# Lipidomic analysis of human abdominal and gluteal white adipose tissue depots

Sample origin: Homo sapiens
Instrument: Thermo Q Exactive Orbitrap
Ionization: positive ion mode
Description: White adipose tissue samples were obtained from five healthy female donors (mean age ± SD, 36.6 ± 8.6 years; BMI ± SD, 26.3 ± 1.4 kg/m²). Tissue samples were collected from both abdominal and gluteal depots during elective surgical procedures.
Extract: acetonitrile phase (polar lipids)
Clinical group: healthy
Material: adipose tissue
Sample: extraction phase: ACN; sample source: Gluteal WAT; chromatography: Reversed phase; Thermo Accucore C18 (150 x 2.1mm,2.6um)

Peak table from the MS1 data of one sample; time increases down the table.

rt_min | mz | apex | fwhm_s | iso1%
4.32 | 385.380 | 1.0e5 | 32 | -
4.32 | 505.355 | 8.0e4 | 107 | -
4.32 | 393.299 | 6.0e4 | 19 | -
4.32 | 561.867 | 5.8e4 | 56 | -
4.32 | 363.311 | 5.7e4 | 72 | -
4.32 | 261.112 | 5.3e4 | 27 | -
4.36 | 537.151 | 4.4e5 | 11 | -
4.36 | 623.455 | 3.2e5 | 37 | 75
4.36 | 392.266 | 2.6e5 | 328 | -
4.36 | 352.247 | 1.6e5 | 288 | -
4.36 | 325.311 | 6.6e4 | 16 | -
4.36 | 374.580 | 5.9e4 | 24 | -
4.36 | 362.291 | 5.2e4 | 70 | -
4.41 | 601.441 | 4.4e5 | 32 | 60
4.41 | 427.390 | 2.7e5 | 11 | -
4.41 | 516.392 | 6.9e4 | 112 | -
4.41 | 384.348 | 5.2e4 | 56 | -
4.41 | 656.584 | 4.8e4 | 16 | -
4.45 | 579.428 | 4.6e5 | 37 | 51
4.45 | 802.524 | 2.1e5 | 11 | -
4.45 | 426.395 | 1.4e5 | 11 | -
4.50 | 557.415 | 4.9e5 | 48 | 55
4.50 | 342.301 | 4.1e5 | 11 | -
4.50 | 356.353 | 8.2e4 | 88 | -
4.50 | 368.221 | 8.0e4 | 141 | -
4.50 | 372.067 | 6.0e4 | 99 | -
4.50 | 509.876 | 5.6e4 | 83 | -
4.54 | 393.290 | 1.6e5 | 16 | -
4.54 | 282.280 | 1.4e5 | 35 | -
4.54 | 414.868 | 8.4e4 | 272 | -
4.54 | 420.297 | 6.5e4 | 64 | -
4.58 | 535.402 | 4.1e5 | 40 | 58
4.58 | 314.306 | 2.6e5 | 11 | -
4.58 | 434.320 | 2.2e5 | 8 | -
4.58 | 546.355 | 1.7e5 | 13 | -
4.58 | 390.323 | 9.2e4 | 75 | -
4.58 | 270.215 | 5.1e4 | 24 | -
4.63 | 270.280 | 3.5e5 | 13 | -
4.63 | 513.389 | 3.4e5 | 51 | 56
4.63 | 363.294 | 3.2e5 | 109 | 22
